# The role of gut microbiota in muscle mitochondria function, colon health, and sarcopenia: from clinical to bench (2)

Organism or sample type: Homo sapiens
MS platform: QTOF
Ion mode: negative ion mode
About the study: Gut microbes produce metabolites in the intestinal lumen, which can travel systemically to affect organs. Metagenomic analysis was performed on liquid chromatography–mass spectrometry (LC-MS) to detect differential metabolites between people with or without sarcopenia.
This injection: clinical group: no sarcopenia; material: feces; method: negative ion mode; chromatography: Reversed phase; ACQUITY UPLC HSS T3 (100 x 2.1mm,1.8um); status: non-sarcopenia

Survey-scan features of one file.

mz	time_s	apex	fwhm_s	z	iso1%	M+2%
678.308	427	3.5e2	3	-	-	-
1065.576	428	4.8e2	8	-	-	-
615.313	428	4.0e2	6	-	-	-
691.301	428	3.4e2	2	-	-	-
673.307	428	2.9e2	2	-	-	-
119.037	428	2.9e2	4	-	-	-
197.962	428	2.8e2	3	-	-	-
173.013	428	2.7e2	3	-	-	-
511.362	428	6.2e2	11	-	-	-
631.321	429	1.3e3	3	1	40	45
448.305	429	1.0e3	3	-	-	-
613.298	429	5.4e2	4	-	-	-
1067.591	429	4.5e2	2	-	-	-
410.230	430	7.1e2	3	-	-	-
652.296	430	4.3e2	4	-	-	-
691.242	430	3.5e2	2	-	-	-
590.231	430	3.4e2	2	-	-	-
692.255	430	3.3e2	2	-	-	-
531.296	430	3.3e2	4	-	-	-
671.290	430	2.8e2	8	-	-	-
356.171	430	7.3e2	4	-	-	-
689.286	430	3.3e2	4	-	-	-
1063.563	431	6.5e2	5	1	59	-
511.324	431	4.8e2	48	-	-	-
676.292	431	4.6e2	2	-	-	-
630.303	431	3.9e2	2	-	-	-
223.840	431	3.2e2	17	-	-	-
221.154	431	2.5e2	3	-	-	-
529.866	431	3.2e2	8	-	-	-
556.329	432	9.3e2	4	1	42	-
223.134	432	7.0e2	3	-	-	-
173.013	432	3.6e2	3	-	-	-
425.246	433	5.9e2	3	-	-	-
257.176	433	3.1e2	6	-	-	-
157.090	433	2.9e2	3	-	-	-
499.915	433	2.7e2	4	-	-	-
550.110	434	6.3e2	3	-	-	-
393.277	434	4.5e2	18	-	-	-
399.220	434	9.7e2	5	-	-	-
552.107	434	5.9e2	3	-	-	-
511.272	434	5.6e2	14	-	-	-
269.248	434	5.5e2	60	-	-	-
422.099	435	5.8e2	3	-	-	-
539.356	435	2.3e2	3	-	-	-
493.313	436	4.9e2	34	-	-	-
197.905	437	8.6e2	12	-	-	-
241.181	437	4.3e2	18	-	-	-
119.947	437	3.9e2	11	-	-	-
211.000	437	3.7e2	11	-	-	-
197.962	437	3.4e2	7	-	-	-
198.907	437	5.5e2	13	-	-	-
99.910	437	4.2e2	4	-	-	-
245.895	438	1.3e3	12	-	-	-
359.188	438	3.7e2	3	-	-	-
311.222	438	7.7e2	3	-	-	-
210.949	438	7.4e2	11	-	-	-
141.017	438	9.9e2	25	-	-	-
224.826	439	2.7e2	6	-	-	-
222.952	439	1.3e3	22	-	-	-
216.880	439	1.1e3	12	-	-	-
556.330	439	7.4e2	4	-	-	-
101.002	439	3.0e2	10	-	-	-
535.271	439	2.9e2	2	-	-	-
211.946	440	8.1e2	12	-	-	-
199.902	440	4.0e2	10	-	-	-
279.767	440	2.7e2	4	-	-	-
216.168	440	7.7e2	30	-	-	-
191.858	441	3.9e2	8	-	-	-
768.861	441	3.6e2	11	-	-	-
201.025	441	5.3e2	27	-	-	-
676.056	441	5.1e2	3	-	-	-
173.013	441	2.9e2	10	-	-	-
549.194	442	1.2e3	3	-	-	-
613.143	442	6.4e2	2	1	48	-
627.210	442	6.1e2	2	-	-	-
313.238	442	6.0e2	4	-	-	-
551.191	442	4.7e2	2	-	-	-
674.058	442	4.2e2	2	-	-	-
985.465	442	4.1e2	2	-	-	-
337.237	442	4.4e2	2	-	-	-
571.169	442	3.6e2	3	-	-	-
210.999	442	3.3e2	10	-	-	-
277.769	442	3.3e2	3	-	-	-
389.268	443	7.9e2	4	-	-	-
529.866	443	3.3e2	16	-	-	-
569.208	443	3.7e2	13	-	-	-
413.166	444	4.4e2	4	-	-	-
193.815	444	3.3e2	16	-	-	-
1045.486	444	8.2e2	3	1	80	-
465.321	444	5.4e2	4	-	-	-
195.771	444	3.7e2	3	-	-	-
595.220	444	3.0e2	2	-	-	-
673.163	445	1.2e3	3	1	49	-
658.215	445	4.3e2	2	-	-	-
493.292	445	4.0e2	9	-	-	-
255.630	445	7.6e2	6	-	-	-
545.207	446	1.0e3	4	-	-	-
512.268	446	1.0e3	7	1	42	-
634.888	446	3.4e2	23	-	-	-
770.861	446	2.5e2	2	-	-	-
476.261	447	1.2e3	4	1	31	-
863.529	447	4.8e2	2	-	-	-
511.233	447	4.2e2	7	-	-	-
555.222	447	3.6e2	3	-	-	-
451.239	447	3.2e2	2	-	-	-
516.148	447	3.0e2	2	-	-	-
473.285	448	8.4e2	3	-	-	-
487.271	448	4.9e2	4	-	-	-
552.246	448	2.8e2	2	-	-	-
592.205	448	5.9e2	4	-	-	-
529.204	449	7.0e2	8	-	-	-
394.182	449	4.1e2	3	-	-	-
500.127	449	4.9e2	2	-	-	-
781.559	450	5.1e2	3	-	-	-
425.246	450	7.7e2	3	-	-	-
523.308	450	5.2e2	5	-	-	-
593.176	450	5.0e2	3	-	-	-
211.946	450	3.5e2	8	-	-	-
210.950	450	2.7e2	2	-	-	-
436.245	451	6.9e2	3	-	-	-
531.199	452	3.2e2	6	-	-	-
424.245	452	1.1e3	3	-	-	-
476.261	452	9.5e2	3	-	-	-
449.242	452	6.6e2	2	-	-	-
495.330	452	5.4e2	49	-	-	-
539.244	452	4.3e2	8	-	-	-
455.283	452	2.9e2	2	-	-	-
511.272	453	8.1e2	4	-	-	-
516.148	453	6.3e2	3	-	-	-
491.209	453	5.0e2	3	-	-	-
518.146	453	4.8e2	2	-	-	-
983.990	453	4.3e2	290	-	-	-
555.222	453	3.7e2	2	-	-	-
556.120	453	5.6e2	9	-	-	-
137.892	454	4.2e2	22	-	-	-
434.265	454	1.2e3	3	-	-	-
488.236	454	9.8e2	4	-	-	-
981.439	454	8.9e2	7	-	-	-
960.514	454	4.8e2	5	1	59	-
909.588	454	3.5e2	2	-	-	-
436.335	455	6.4e2	3	-	-	-
499.330	455	5.8e2	3	1	51	-
239.128	456	1.1e3	3	-	-	-
280.622	456	6.8e2	14	-	-	-
982.441	456	5.7e2	6	-	-	-
591.190	456	5.2e2	20	-	-	-
569.208	456	7.0e2	10	1	39	-
509.194	456	5.5e2	13	-	-	-
194.927	456	3.3e2	4	-	-	-
494.226	457	1.2e3	14	1	30	-
545.165	457	2.9e2	2	-	-	-
572.183	457	1.1e3	14	-	-	-
571.169	457	8.0e2	9	-	-	-
578.199	458	3.7e2	15	-	-	-
896.493	458	6.9e2	3	1	50	-
425.289	458	3.6e2	4	-	-	-
277.769	458	3.1e2	6	-	-	-
410.177	458	2.9e2	2	-	-	-
576.213	459	6.7e2	5	-	-	-
636.234	459	6.3e2	3	-	-	-
545.207	459	6.0e2	3	-	-	-
552.107	459	5.8e2	4	-	-	-
485.256	459	4.5e2	3	-	-	-
657.168	459	1.3e3	3	1	40	-
1029.491	459	1.2e3	3	1	59	-
573.239	459	9.2e2	4	-	-	-
454.202	459	5.8e2	3	-	-	-
132.900	459	5.2e2	26	-	-	-
513.218	459	4.9e2	4	-	-	-
671.236	459	4.3e2	2	-	-	-
500.912	459	2.7e2	5	-	-	-
537.228	459	2.6e2	2	-	-	-
550.110	460	6.4e2	4	-	-	-
197.768	460	3.6e2	6	-	-	-
269.248	461	3.2e2	12	-	-	-
117.020	461	2.9e2	5	-	-	-
97.932	461	2.9e2	4	-	-	-
284.931	462	3.0e2	5	-	-	-
160.935	462	2.5e2	3	-	-	-
592.208	463	1.2e3	3	1	35	-
145.865	463	4.5e2	59	-	-	-
634.219	463	4.0e2	2	-	-	-
650.865	463	3.3e2	13	-	-	-
571.226	463	8.3e2	3	-	-	-
570.238	463	7.3e2	3	-	-	-
473.120	463	3.2e2	3	-	-	-
197.962	463	3.1e2	14	-	-	-
449.172	464	1.2e3	3	1	29	31
437.340	464	1.3e3	3	-	-	-
376.233	464	1.1e3	3	-	-	-
59.015	464	9.7e2	12	-	-	-
499.330	465	8.2e2	3	-	-	-
169.159	465	6.1e2	40	-	-	-
349.214	465	5.6e2	3	-	-	-
500.336	465	5.4e2	3	-	-	-
472.312	465	4.7e2	3	-	-	-
547.362	465	2.5e2	2	-	-	-
277.769	466	3.3e2	20	-	-	-
173.013	466	3.5e2	25	-	-	-
279.767	466	2.9e2	3	-	-	-
